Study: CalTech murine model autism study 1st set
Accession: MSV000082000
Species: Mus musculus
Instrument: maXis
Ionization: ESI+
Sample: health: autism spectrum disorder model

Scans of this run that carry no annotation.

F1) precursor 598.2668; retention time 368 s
# m/e|Abund [%]
84.076|6
199.117|5
227.115|11
252.113|16
253.118|7
270.113|9
287.142|24
460.169|5
525.198|5
557.243|5
580.392|8
582.254|8
595.347|5
598.264|100

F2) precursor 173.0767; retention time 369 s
# m/e|Abund [%]
81.069|6
90.904|9
99.000|8
131.926|10
131.947|5
132.003|10
132.962|7
149.941|20
150.014|13
150.067|11
151.942|7
163.953|9
173.077|100

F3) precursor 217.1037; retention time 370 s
# m/e|Abund [%]
98.974|6
130.994|4
134.967|6
135.931|5
156.052|4
157.923|6
159.000|6
173.914|5
175.007|10
188.111|7
192.977|6
193.003|10
198.079|5
217.104|100

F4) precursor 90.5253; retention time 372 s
# m/e|Abund [%]
77.997|55
78.051|16
82.013|11
82.993|8
87.005|100
87.107|7
88.002|15
88.028|24

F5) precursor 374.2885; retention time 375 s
# m/e|Abund [%]
85.029|14
144.099|11
147.119|7
177.165|12
226.108|8
235.970|8
239.095|11
284.092|8
301.966|9
333.116|8
333.958|8
365.199|8
372.269|8
374.289|100

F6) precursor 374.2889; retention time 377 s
# m/e|Abund [%]
123.118|15
136.051|12
193.088|13
195.170|18
239.106|13
272.137|12
282.004|12
289.203|13
321.067|14
333.057|12
351.153|19
355.037|12
372.269|15
374.292|100

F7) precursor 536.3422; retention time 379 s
# m/e|Abund [%]
129.057|10
185.086|10
191.139|11
223.127|11
397.306|28
399.316|14
415.297|17
415.326|18
472.248|11
518.317|11
533.759|11
534.319|17
534.360|11
536.344|100

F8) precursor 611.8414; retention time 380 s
# m/e|Abund [%]
86.098|39
169.095|21
215.102|34
328.150|19
478.211|31
521.277|25
546.567|21
558.068|37
558.317|57
558.559|31
558.815|25
594.265|22
610.253|20
611.838|100

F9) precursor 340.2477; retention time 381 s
# m/e|Abund [%]
81.068|22
83.089|19
85.027|100
88.037|23
91.051|29
149.122|22
187.109|19
217.159|22
275.701|22
281.057|34
281.176|27
299.138|23
338.162|21
338.227|24

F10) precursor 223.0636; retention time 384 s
# m/e|Abund [%]
116.986|10
158.015|15
159.014|21
171.964|9
192.001|8
192.976|6
198.995|7
205.085|8
207.031|42
207.171|8
209.007|11
217.086|7
223.061|100

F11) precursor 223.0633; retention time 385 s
# m/e|Abund [%]
131.081|18
141.020|16
163.040|21
165.162|12
178.117|14
179.967|24
181.980|15
190.998|50
192.999|14
194.979|17
207.032|79
208.031|26
210.011|21
223.065|100

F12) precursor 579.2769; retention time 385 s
# m/e|Abund [%]
149.020|4
184.071|5
214.149|4
502.230|11
520.239|16
521.239|4
538.250|65
539.260|13
556.263|100
557.264|14
558.260|6
576.306|4
577.275|3
577.406|4

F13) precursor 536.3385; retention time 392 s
# m/e|Abund [%]
143.087|5
145.099|8
195.114|5
267.173|5
269.189|17
270.190|5
379.305|12
397.313|8
500.320|15
501.319|5
518.330|51
519.333|13
520.334|5
536.341|100

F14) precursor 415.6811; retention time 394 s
# m/e|Abund [%]
127.028|13
185.100|23
195.096|18
209.094|13
210.102|14
214.101|13
254.037|14
285.124|18
287.134|25
299.137|100
300.141|32
301.154|13
372.952|12
413.186|18

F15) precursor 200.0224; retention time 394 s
# m/e|Abund [%]
98.976|100
109.053|40
131.005|44
137.014|39
139.141|27
139.976|31
149.095|36
157.973|40
158.976|32
159.946|27
177.017|61
177.146|27
177.983|30
180.083|30

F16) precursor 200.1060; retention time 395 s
# m/e|Abund [%]
98.974|16
106.066|7
108.042|4
109.046|5
125.000|4
141.959|5
147.056|8
158.999|11
165.005|4
175.991|5
176.016|5
177.022|5
195.023|6
200.106|100

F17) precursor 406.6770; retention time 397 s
# m/e|Abund [%]
125.019|27
184.075|20
185.096|31
211.031|22
212.134|21
225.101|23
227.116|23
227.231|16
229.088|100
231.079|19
286.126|42
287.127|47
299.138|72
300.140|29

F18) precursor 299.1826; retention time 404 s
# m/e|Abund [%]
85.064|14
97.103|13
103.052|13
126.089|13
165.169|11
205.144|13
219.986|22
223.153|15
226.958|17
256.010|13
259.163|13
297.180|21
297.243|16
299.182|100

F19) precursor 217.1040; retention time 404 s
# m/e|Abund [%]
95.061|6
98.969|8
114.108|8
116.977|7
142.956|6
152.962|9
154.034|6
157.984|6
158.005|6
168.019|6
169.095|5
173.986|10
200.129|7
217.104|100

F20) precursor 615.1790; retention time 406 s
# m/e|Abund [%]
185.163|1
226.111|1
496.148|2
497.151|7
498.158|5
512.168|1
529.134|1
541.140|1
556.167|22
557.167|6
558.158|1
613.212|2
613.260|2
615.179|100

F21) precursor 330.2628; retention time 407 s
# m/e|Abund [%]
85.028|76
194.043|13
198.879|10
209.109|13
215.105|10
216.969|9
218.153|11
238.105|13
268.122|21
285.165|10
298.131|25
310.133|14
328.140|14
330.266|100

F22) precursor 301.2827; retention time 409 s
# m/e|Abund [%]
135.003|10
136.928|8
145.103|8
190.983|8
207.140|9
237.010|11
240.232|100
241.234|13
243.132|10
256.122|10
259.113|9
269.073|8
285.199|10
301.285|46

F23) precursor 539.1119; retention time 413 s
# m/e|Abund [%]
184.072|10
214.165|6
269.129|6
452.082|7
480.099|5
489.492|6
498.492|16
500.255|7
500.750|11
507.495|20
518.324|22
519.320|11
520.329|9
539.109|100

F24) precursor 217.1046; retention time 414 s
# m/e|Abund [%]
98.977|9
118.917|8
128.982|7
151.981|9
153.937|11
174.950|8
175.912|11
177.001|14
181.055|12
192.991|10
203.060|8
207.081|13
214.034|8
217.102|100

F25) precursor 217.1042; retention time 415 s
# m/e|Abund [%]
146.070|10
151.948|11
153.124|9
155.104|10
157.006|12
158.011|7
165.004|12
174.979|7
180.096|6
182.129|16
195.031|10
196.984|10
213.077|8
217.102|100

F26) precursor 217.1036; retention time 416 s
# m/e|Abund [%]
98.973|10
111.107|4
114.046|6
129.997|10
140.000|11
140.996|7
143.949|6
155.971|5
159.006|7
160.106|5
173.985|4
197.964|7
204.114|16
217.105|100

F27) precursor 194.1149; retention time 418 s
# m/e|Abund [%]
83.021|13
120.080|18
131.001|11
135.046|21
151.099|12
155.058|12
156.953|9
157.013|9
158.029|9
167.954|14
170.992|12
171.973|10
183.014|9
194.116|100

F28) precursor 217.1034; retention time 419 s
# m/e|Abund [%]
102.052|9
133.925|10
135.000|8
140.003|10
140.999|8
159.081|7
164.116|7
171.006|9
174.959|9
181.028|11
192.008|13
193.031|18
212.987|7
217.101|100

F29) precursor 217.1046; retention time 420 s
# m/e|Abund [%]
98.974|12
132.076|8
133.931|8
139.998|9
141.001|12
142.003|10
152.965|7
161.116|7
173.128|10
176.984|7
182.955|7
193.027|10
211.063|11
217.104|100

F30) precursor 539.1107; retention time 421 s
# m/e|Abund [%]
84.080|5
253.184|4
307.042|4
365.317|5
383.259|5
408.087|5
421.079|5
423.090|7
450.088|7
480.092|5
498.497|10
519.240|5
524.277|5
539.110|100

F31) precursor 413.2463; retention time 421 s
# m/e|Abund [%]
85.026|25
144.095|13
149.032|14
149.135|17
155.008|15
209.058|100
248.081|14
295.160|13
307.102|13
315.219|14
316.850|17
360.084|12
411.301|30
413.242|34

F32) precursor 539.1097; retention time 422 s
# m/e|Abund [%]
184.072|9
262.971|5
271.207|6
381.322|11
411.085|6
450.088|5
484.324|8
498.500|18
498.986|6
507.497|12
510.006|6
519.323|6
537.088|11
539.109|100

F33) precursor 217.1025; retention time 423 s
# m/e|Abund [%]
98.975|13
109.100|6
132.956|5
133.925|11
133.975|5
152.972|4
159.007|6
159.095|4
163.145|4
171.056|4
194.999|4
203.088|4
207.932|4
217.103|100

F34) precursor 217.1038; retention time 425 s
# m/e|Abund [%]
135.898|9
135.923|7
151.940|12
178.001|7
184.073|9
184.169|8
187.107|15
193.024|10
194.986|7
195.015|10
197.120|9
204.075|8
215.182|8
217.104|100

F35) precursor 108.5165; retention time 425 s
# m/e|Abund [%]
75.010|16
77.998|18
82.996|35
87.003|100
89.005|19
97.010|14
98.025|18

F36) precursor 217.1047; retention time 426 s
# m/e|Abund [%]
130.989|6
132.970|9
133.932|25
134.051|8
140.002|5
140.997|8
175.001|9
187.902|9
190.988|7
191.015|9
192.971|6
193.016|8
217.103|100

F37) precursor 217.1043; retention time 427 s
# m/e|Abund [%]
99.977|9
128.986|11
133.970|20
135.925|14
138.969|9
148.005|8
157.011|8
159.012|14
168.862|17
176.012|9
180.083|9
184.090|11
192.852|12
217.103|100

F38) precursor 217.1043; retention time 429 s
# m/e|Abund [%]
111.989|7
128.989|9
135.920|8
136.080|8
142.950|6
145.018|9
147.994|9
159.003|7
160.996|11
174.960|7
188.105|8
195.086|12
204.031|9
217.103|100

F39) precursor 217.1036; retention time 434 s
# m/e|Abund [%]
118.922|11
133.929|9
134.882|8
157.009|12
159.011|6
164.086|14
174.960|5
176.949|6
176.995|6
180.089|9
185.013|9
185.068|13
194.977|8
217.103|100

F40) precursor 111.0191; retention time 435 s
# m/e|Abund [%]
77.997|47
79.995|27
82.976|39
82.995|25
83.118|17
84.014|27
87.003|100
88.003|62
90.944|23
96.991|15
97.022|19
99.013|48
100.949|27

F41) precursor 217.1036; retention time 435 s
# m/e|Abund [%]
83.085|5
117.067|9
134.953|6
136.086|6
158.014|8
167.000|7
173.997|5
174.958|6
176.030|10
177.003|9
184.012|9
192.969|14
195.044|9
217.104|100

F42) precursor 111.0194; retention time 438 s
# m/e|Abund [%]
77.998|49
82.997|50
87.005|100
88.007|56
88.995|22
91.006|16
96.008|65
97.009|83
97.998|56
99.012|66
100.015|30
101.008|32
106.013|31

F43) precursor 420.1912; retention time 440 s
# m/e|Abund [%]
185.087|5
224.133|6
271.216|7
302.130|8
344.142|7
359.162|6
360.173|22
361.174|6
401.199|6
402.179|10
404.162|6
405.173|14
417.899|8
420.191|100

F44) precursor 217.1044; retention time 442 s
# m/e|Abund [%]
84.952|9
98.976|18
101.980|7
133.930|11
133.959|10
135.924|7
140.001|16
148.006|11
172.013|8
174.987|7
176.085|9
193.020|7
211.993|10
217.104|100

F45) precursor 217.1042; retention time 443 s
# m/e|Abund [%]
98.972|6
134.884|5
138.993|8
142.952|5
158.007|5
161.983|5
173.984|6
174.988|16
192.019|7
193.021|9
194.990|7
206.041|8
215.103|7
217.103|100

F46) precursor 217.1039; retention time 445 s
# m/e|Abund [%]
112.881|7
115.965|9
125.036|9
129.055|7
134.936|8
143.014|11
151.927|9
157.102|6
173.963|10
192.955|7
195.083|12
196.031|12
207.148|12
217.101|100

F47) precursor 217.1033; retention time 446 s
# m/e|Abund [%]
128.987|9
129.071|14
133.930|8
133.962|6
140.002|9
142.052|9
148.978|7
162.007|5
175.060|7
176.947|5
184.063|7
185.025|7
194.985|4
217.103|100

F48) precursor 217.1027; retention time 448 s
# m/e|Abund [%]
84.080|8
84.961|8
91.052|8
133.925|23
135.920|8
140.003|7
158.998|8
170.978|7
173.025|8
174.953|6
181.157|10
189.008|8
204.043|12
217.103|100

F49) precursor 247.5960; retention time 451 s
# m/e|Abund [%]
111.027|18
119.084|26
128.985|16
135.080|46
136.080|16
158.996|15
169.050|54
178.056|50
190.066|14
214.075|13
223.151|13
227.085|41
236.088|100
245.093|95

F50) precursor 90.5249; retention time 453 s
# m/e|Abund [%]
77.998|28
78.999|12
82.996|13
83.994|21
87.004|100
88.002|11

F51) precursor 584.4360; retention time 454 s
# m/e|Abund [%]
84.082|3
129.101|53
130.106|5
184.068|5
186.125|26
187.124|5
243.146|6
253.132|4
260.192|8
299.144|3
317.217|5
318.217|4
453.338|4
584.438|100

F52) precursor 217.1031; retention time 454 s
# m/e|Abund [%]
107.032|9
117.933|7
128.979|6
133.932|6
140.004|11
141.938|8
142.955|5
165.912|6
169.073|7
174.950|5
189.126|10
192.973|7
208.094|13
217.105|100

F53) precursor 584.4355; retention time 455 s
# m/e|Abund [%]
129.101|25
156.081|6
164.925|5
184.073|6
186.123|15
187.127|6
228.127|6
243.143|5
273.785|5
345.158|6
438.965|5
471.344|5
507.352|6
584.438|100

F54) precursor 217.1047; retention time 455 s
# m/e|Abund [%]
133.927|15
139.990|8
140.997|11
143.954|11
144.056|19
149.110|15
149.985|12
151.938|9
175.027|7
176.946|20
177.001|10
190.956|10
195.015|9
217.103|100

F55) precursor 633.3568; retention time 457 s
# m/e|Abund [%]
85.029|2
95.083|3
118.075|2
119.081|2
130.086|10
144.100|7
145.834|2
153.070|2
274.109|4
299.141|3
439.502|2
456.307|3
563.169|3
633.355|100

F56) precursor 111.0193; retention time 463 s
# m/e|Abund [%]
77.999|24
78.998|45
83.999|22
87.003|29
88.004|100
90.006|14
96.990|14
97.009|73
97.997|15
99.013|31
99.947|15
106.013|19
109.031|23
111.019|13

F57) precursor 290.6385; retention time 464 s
# m/e|Abund [%]
82.943|47
86.097|53
125.002|47
168.095|45
184.072|50
192.984|43
200.910|48
206.889|50
211.032|50
240.071|47
240.099|100
243.016|53
269.952|52
282.136|47

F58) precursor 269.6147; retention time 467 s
# m/e|Abund [%]
95.085|20
118.918|28
136.930|80
146.028|24
154.939|42
161.984|22
192.955|50
206.057|18
210.968|100
227.087|18
228.974|39
236.086|44
245.095|29
248.976|18

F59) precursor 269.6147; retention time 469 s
# m/e|Abund [%]
86.094|38
101.971|36
106.028|42
118.038|53
136.062|85
136.931|56
154.937|82
183.989|35
204.946|41
205.192|32
210.968|100
221.925|38
227.078|39
239.128|33

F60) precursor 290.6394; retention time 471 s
# m/e|Abund [%]
98.978|38
104.105|88
118.921|100
125.003|36
136.933|47
184.072|78
185.079|38
186.084|36
192.951|88
214.050|44
240.077|51
246.136|37
251.083|45
261.148|38

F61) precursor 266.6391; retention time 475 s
# m/e|Abund [%]
104.109|59
112.992|100
118.919|89
124.998|74
136.926|59
162.947|83
163.015|37
169.051|37
180.958|43
184.076|48
191.173|40
192.955|64
198.968|40
210.968|51

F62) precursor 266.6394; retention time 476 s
# m/e|Abund [%]
104.107|54
121.099|37
136.931|100
137.962|36
156.890|40
172.042|32
184.072|79
184.889|48
196.955|47
221.099|30
226.017|35
244.039|36
255.128|35
265.117|37

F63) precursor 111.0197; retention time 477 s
# m/e|Abund [%]
77.998|14
78.997|52
84.991|12
87.004|48
88.004|64
96.008|12
97.008|39
97.998|25
99.013|22
100.014|100
101.010|11
109.018|11
109.097|8

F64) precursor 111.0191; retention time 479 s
# m/e|Abund [%]
78.999|60
79.019|31
79.995|35
87.005|100
87.038|28
88.004|93
91.009|63
96.010|28
97.009|92
98.012|38
99.012|33
99.948|61
100.018|69
106.012|33

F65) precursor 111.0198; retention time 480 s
# m/e|Abund [%]
77.995|19
78.998|55
83.996|18
87.002|79
88.002|100
89.004|32
92.975|17
97.007|58
97.026|21
98.001|26
99.009|19
100.010|40
109.016|38
109.036|22

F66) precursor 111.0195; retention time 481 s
# m/e|Abund [%]
78.999|62
79.020|13
79.943|7
87.002|64
88.003|100
91.011|14
94.890|8
96.009|79
97.009|95
99.012|49
99.939|7
99.992|10
100.014|17
109.018|18

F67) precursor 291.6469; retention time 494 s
# m/e|Abund [%]
86.099|44
88.037|43
93.068|35
104.106|69
118.918|38
136.932|100
162.946|49
169.026|33
180.955|72
184.071|85
192.000|40
192.960|98
210.973|58
261.128|58

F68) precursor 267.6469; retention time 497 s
# m/e|Abund [%]
98.986|9
104.106|9
112.993|7
118.921|12
119.973|5
130.027|7
136.925|12
162.949|9
180.958|7
181.024|6
184.074|100
185.056|6
240.098|55
243.921|9

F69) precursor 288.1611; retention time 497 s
# m/e|Abund [%]
86.095|10
97.107|16
118.921|19
125.000|18
133.109|9
162.998|11
166.062|16
180.955|11
184.073|54
240.100|100
241.102|10
268.147|74
277.154|62
277.200|10

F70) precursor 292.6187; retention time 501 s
# m/e|Abund [%]
81.069|64
125.001|100
136.932|49
170.910|91
195.945|49
210.975|41
215.957|39
230.007|49
231.047|44
237.140|45
237.880|40
240.098|71
269.981|76
283.122|39

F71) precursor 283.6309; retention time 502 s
# m/e|Abund [%]
95.083|53
118.919|73
136.928|100
154.941|68
172.951|32
192.959|27
218.866|41
226.058|38
250.225|31
256.979|31
259.113|33
264.136|32
264.296|38
279.899|37

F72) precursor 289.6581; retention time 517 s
# m/e|Abund [%]
86.097|30
104.104|26
153.024|29
170.917|25
184.072|62
199.935|27
237.990|63
240.098|100
241.984|22
252.117|22
256.004|32
256.952|30
271.978|30
280.139|23

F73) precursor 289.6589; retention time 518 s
# m/e|Abund [%]
124.999|31
152.997|16
184.074|61
206.927|33
237.993|69
240.098|100
241.103|28
256.005|43
258.017|19
259.008|15
269.007|18
279.131|15
280.130|25
282.013|22

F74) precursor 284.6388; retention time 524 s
# m/e|Abund [%]
86.096|29
118.921|34
136.930|100
154.940|70
167.038|27
172.951|20
202.188|22
208.891|35
210.964|23
226.112|22
243.900|26
254.120|21
259.893|35
276.131|28

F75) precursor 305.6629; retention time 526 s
# m/e|Abund [%]
76.036|38
88.037|93
104.103|40
106.051|36
112.992|58
121.103|61
136.930|58
184.074|100
192.952|43
226.012|35
248.945|41
252.103|35
254.106|41
264.888|45

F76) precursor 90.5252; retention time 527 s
# m/e|Abund [%]
77.997|12
78.046|5
79.018|9
85.940|8
87.004|100
88.004|46

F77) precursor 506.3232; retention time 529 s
# m/e|Abund [%]
86.096|15
95.085|5
104.106|72
105.109|6
124.998|15
166.064|7
184.072|100
185.073|6
240.095|4
327.286|6
365.304|37
488.306|10
503.353|5
506.327|76

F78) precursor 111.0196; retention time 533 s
# m/e|Abund [%]
77.997|11
78.998|62
83.996|13
87.004|85
88.004|100
91.987|19
93.002|18
96.008|20
97.008|34
98.001|15
99.014|96
99.969|21
106.008|27
109.018|31

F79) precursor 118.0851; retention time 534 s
# m/e|Abund [%]
94.944|6
118.085|100

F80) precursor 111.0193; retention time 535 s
# m/e|Abund [%]
77.997|38
79.000|100
79.997|24
83.995|17
87.004|91
88.003|65
90.007|16
93.000|13
97.008|64
98.007|32
99.012|75
100.012|20
105.011|16
106.013|18

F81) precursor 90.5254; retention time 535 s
# m/e|Abund [%]
78.998|27
82.995|12
87.003|100
88.004|41
89.002|9

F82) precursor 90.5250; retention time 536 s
# m/e|Abund [%]
77.998|22
78.977|13
78.996|14
79.017|7
79.995|13
83.001|10
87.002|100
88.002|26
89.004|10

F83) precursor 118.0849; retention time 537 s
# m/e|Abund [%]
102.020|7
118.086|100

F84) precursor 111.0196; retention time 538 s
# m/e|Abund [%]
77.997|22
78.998|37
79.017|25
79.996|14
82.998|13
87.003|70
88.004|100
90.988|13
93.001|15
96.009|31
97.009|50
97.997|13
99.000|10
106.016|31

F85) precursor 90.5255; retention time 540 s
# m/e|Abund [%]
77.997|16
82.995|37
83.994|9
87.003|100
88.006|18
88.023|24

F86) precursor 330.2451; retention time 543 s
# m/e|Abund [%]
83.088|6
86.094|5
95.084|7
109.099|5
181.026|5
184.072|7
226.255|10
227.255|5
240.096|28
282.169|7
284.242|9
286.140|5
313.219|7
330.248|100

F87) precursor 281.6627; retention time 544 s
# m/e|Abund [%]
112.991|13
117.069|15
118.916|12
121.018|12
125.001|22
139.004|12
149.022|15
184.070|68
210.092|12
215.874|13
215.920|18
240.096|100
241.101|30
279.072|16

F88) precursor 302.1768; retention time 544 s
# m/e|Abund [%]
86.094|25
125.001|24
157.890|20
173.011|16
181.024|29
184.072|88
185.074|21
210.987|27
240.099|100
272.887|23
281.883|22
282.164|65
290.898|20
291.166|99

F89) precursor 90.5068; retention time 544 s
# m/e|Abund [%]
77.998|16
78.076|11
79.002|18
79.017|26
87.004|100
88.004|81

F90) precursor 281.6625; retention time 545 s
# m/e|Abund [%]
80.947|10
86.109|11
112.989|11
118.917|18
129.094|8
136.928|9
137.131|8
162.942|15
184.072|43
217.074|9
223.101|11
240.065|10
240.098|100
245.032|10

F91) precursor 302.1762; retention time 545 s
# m/e|Abund [%]
104.103|29
125.003|29
158.037|32
184.075|83
223.103|35
240.100|100
262.788|32
282.163|86
287.140|29
287.187|48
291.131|34
291.167|81
291.678|41
295.923|38
